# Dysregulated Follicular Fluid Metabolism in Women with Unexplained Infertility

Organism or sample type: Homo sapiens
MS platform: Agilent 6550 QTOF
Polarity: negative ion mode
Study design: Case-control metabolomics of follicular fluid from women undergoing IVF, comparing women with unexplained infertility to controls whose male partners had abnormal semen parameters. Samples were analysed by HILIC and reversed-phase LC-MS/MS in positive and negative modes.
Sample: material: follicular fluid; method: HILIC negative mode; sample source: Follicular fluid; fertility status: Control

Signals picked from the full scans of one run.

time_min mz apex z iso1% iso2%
5.06 983.0331 1.9e3 1 68 -
5.06 887.0278 1.9e3 - - -
5.06 927.0206 1.9e3 - - -
5.06 753.0199 1.8e3 1 65 -
5.06 915.0280 1.8e3 - - -
5.06 957.0323 1.8e3 1 66 92
5.06 939.0309 1.8e3 1 63 -
5.06 897.0272 1.7e3 1 74 98
5.06 973.0317 1.7e3 1 73 -
5.06 825.0255 1.7e3 1 78 -
5.06 799.0243 1.7e3 1 77 98
5.06 815.0224 1.6e3 - - -
5.10 737.0234 1.9e3 1 60 80
5.10 863.0320 1.9e3 1 68 107
5.10 931.0296 1.9e3 - - -
5.10 877.0268 1.8e3 - - -
5.10 797.0221 1.8e3 - - -
5.10 883.0291 1.7e3 - - -
5.10 905.0292 1.6e3 - - -
5.10 811.0239 1.6e3 - - -
5.13 867.0310 1.9e3 1 66 -
5.13 829.0301 1.9e3 1 77 -
5.13 763.0205 1.7e3 - - -
5.13 793.0264 1.7e3 - - -
5.13 791.0253 1.7e3 - - -
5.13 875.0317 1.6e3 - - -
5.19 464.3057 3.2e3 - - -
5.19 923.0307 2.0e3 - - -
5.19 817.0254 2.0e3 2 61 -
5.19 462.2894 2.0e3 - - -
5.19 853.0319 1.8e3 - - -
5.19 783.0263 1.7e3 - - -
5.19 819.0277 1.7e3 1 77 -
5.19 849.0220 1.7e3 1 77 108
5.20 775.0149 1.7e3 - - -
5.22 591.3796 2.1e3 - - -
5.22 526.2826 1.8e3 - - -
5.22 785.0245 1.7e3 1 80 91
5.24 500.2696 1.2e4 1 26 -
5.24 524.2696 6.4e3 - - -
5.24 145.0835 2.0e3 - - -
5.27 478.2859 1.5e4 1 26 -
5.27 476.2704 1.0e4 - - -
5.27 438.9603 3.3e3 - - -
5.27 330.9762 2.0e3 - - -
5.27 809.0259 1.9e3 1 67 -
5.27 741.0209 1.7e3 - - -
5.27 731.0206 1.7e3 - - -
5.34 452.2706 1.9e4 1 24 -
5.40 701.0215 1.7e3 - - -
5.42 885.5397 1.5e5 1 49 18
5.42 857.5077 1.0e4 1 52 -
5.42 883.5220 5.7e3 1 54 -
5.42 909.5381 4.5e3 - - -
5.42 645.4396 4.0e3 1 39 -
5.42 911.5492 3.9e3 - - -
5.42 671.4553 3.4e3 1 39 -
5.42 913.5606 2.0e3 - - -
5.46 861.5373 2.2e4 1 44 29
5.46 859.5182 5.8e3 1 53 -
5.46 659.4554 4.0e3 1 43 -
5.46 685.4712 2.9e3 - - -
5.51 833.5078 5.6e3 1 52 -
5.51 835.5198 4.7e3 1 52 -
5.56 199.8004 3.9e4 - - -
5.56 485.2154 4.5e3 1 26 -
5.56 699.4870 1.6e3 - - -
5.58 197.8035 8.6e4 - - -
5.58 195.8065 6.6e4 - - -
5.58 201.7974 8.1e3 - - -
5.58 193.8109 3.7e3 - - -
5.58 388.9633 3.0e3 - - -
5.58 280.9783 2.1e3 - - -
5.58 130.9896 1.6e3 - - -
5.61 309.1123 3.1e3 - - -
5.72 371.8987 1.7e3 - - -
5.73 583.2461 1.9e3 - - -
5.77 188.9783 1.7e3 - - -
5.80 261.0017 3.9e3 - - -
5.80 288.9707 3.5e3 - - -
5.82 187.0932 3.1e3 - - -
5.82 180.9862 2.0e3 - - -
5.94 397.1643 8.6e3 1 18 -
6.08 115.0368 1.7e3 - - -
6.11 354.0540 2.8e3 - - -
6.13 187.0205 6.1e4 1 8 2
6.13 125.0210 1.8e4 1 9 -
6.13 143.0311 9.5e3 - - -
6.13 173.0048 4.9e3 - - -
6.13 412.2988 3.2e3 - - -
6.13 213.0022 3.0e3 - - -
6.13 245.0895 2.2e3 - - -
6.22 611.1348 2.2e4 1 26 13
6.28 633.1154 3.1e3 - - -
6.29 191.0507 2.1e3 - - -
6.33 317.0875 5.9e3 1 18 38
6.33 331.1026 2.8e3 - - -
6.33 402.1369 1.8e3 - - -
6.36 388.1242 5.9e3 1 28 33
6.36 473.1753 1.8e3 - - -
6.36 431.1650 1.8e3 - - -
6.42 111.0054 1.3e4 - - -
6.42 153.8642 1.1e4 - - -
6.42 215.0273 6.8e3 - - -
6.42 459.1602 3.5e3 1 25 45
6.42 217.0252 2.7e3 - - -
6.42 124.9887 2.4e3 - - -
6.42 502.2017 2.1e3 - - -
6.42 399.1065 1.7e3 - - -
6.49 205.0305 2.7e4 - - -
6.49 134.8908 2.3e4 - - -
6.49 155.8612 6.5e3 - - -
6.49 289.0636 3.2e3 - - -
6.49 153.0151 2.6e3 - - -
6.49 424.0884 2.4e3 - - -
6.49 115.9170 2.4e3 - - -
6.49 359.0614 1.8e3 - - -
6.54 169.0097 1.1e4 - - -
6.54 441.1892 8.2e3 1 22 -
6.54 136.8878 7.8e3 - - -
6.54 309.0027 7.7e3 1 18 -
6.54 133.0101 4.0e3 - - -
6.54 308.0065 1.9e3 - - -
6.54 265.0875 1.8e3 - - -
6.59 425.0846 8.1e3 1 23 -
6.59 190.0101 2.5e3 - - -
6.59 135.8909 2.3e3 - - -
6.59 254.0390 2.2e3 - - -
6.65 162.0153 3.2e3 - - -
6.65 169.8294 1.8e3 - - -
6.70 353.1376 6.2e3 - - -
6.70 206.0337 2.1e3 - - -
6.83 293.1718 4.0e3 1 19 -
6.83 599.5177 2.4e3 - - -
6.83 146.0205 2.2e3 - - -
6.83 421.0887 1.7e3 1 36 -
6.85 326.0229 3.9e3 - - -
6.85 282.0342 2.6e3 - - -
6.87 571.4871 2.7e3 1 37 -
6.87 233.9989 1.9e3 - - -
6.91 152.0310 1.9e3 - - -
7.01 377.0789 1.3e5 1 12 30
7.01 341.1017 9.6e3 1 18 7
7.01 387.1051 2.5e3 - - -
7.08 309.1668 2.2e3 - - -
7.15 619.2781 2.3e3 - - -
7.19 710.0890 1.7e3 1 47 -
7.24 339.1924 2.9e3 - - -
7.24 311.1615 2.9e3 - - -
7.24 242.0745 2.3e3 - - -
7.33 265.1417 9.2e3 - - -
7.37 237.0858 2.6e4 1 11 5
7.37 579.1976 4.8e3 - - -
7.63 325.1769 3.4e3 - - -
7.63 297.0211 2.1e3 - - -
7.63 359.0949 1.8e3 1 28 55
7.81 393.2692 2.5e3 - - -
7.89 291.0944 2.0e3 - - -
7.89 194.9004 1.7e3 - - -
7.98 539.1282 1.2e4 1 21 41
7.98 413.1028 2.4e3 1 40 -
8.14 132.8638 7.2e3 - - -
8.23 258.9149 3.5e3 - - -
8.28 168.0255 2.0e3 - - -
8.45 134.8618 7.8e3 - - -
8.45 701.1785 4.0e3 1 31 33
8.68 418.0678 3.2e3 - - -
8.80 800.1201 3.2e3 - - -
8.87 417.0643 1.1e4 - - -
8.98 708.0766 3.4e3 - - -
9.02 195.0292 1.7e3 - - -
9.38 288.0607 1.8e3 - - -
9.38 329.0844 1.7e3 - - -
9.44 799.1178 6.0e3 - - -
9.44 451.0672 2.0e3 - - -
9.58 709.0782 1.9e3 - - -
9.58 487.0552 1.7e3 2 47 -
9.61 649.0639 1.9e3 - - -
9.68 517.0519 4.9e3 - - -
9.78 359.0933 1.7e3 - - -
9.89 517.5536 2.8e3 - - -
9.89 616.0515 1.9e3 1 41 -
9.95 327.0090 1.8e3 1 27 -
10.14 296.0736 2.6e3 - - -
10.18 373.0753 5.4e3 - - -
10.27 196.8717 1.8e3 - - -
10.29 516.5556 1.8e3 - - -
10.29 515.0529 1.7e3 - - -
10.30 509.5513 2.2e3 - - -
10.30 177.0183 1.8e3 - - -
10.44 331.0620 2.2e3 1 24 -
10.48 195.0290 2.2e3 - - -
10.64 442.0629 1.6e3 - - -
10.68 495.0565 1.9e3 2 55 -
10.71 508.0459 2.3e4 - - -
10.71 486.0510 7.2e3 2 61 -
10.88 464.5580 5.7e3 2 45 -
11.00 508.5474 1.5e4 - - -
11.00 464.0564 8.7e3 - - -
11.09 159.8404 3.3e3 - - -
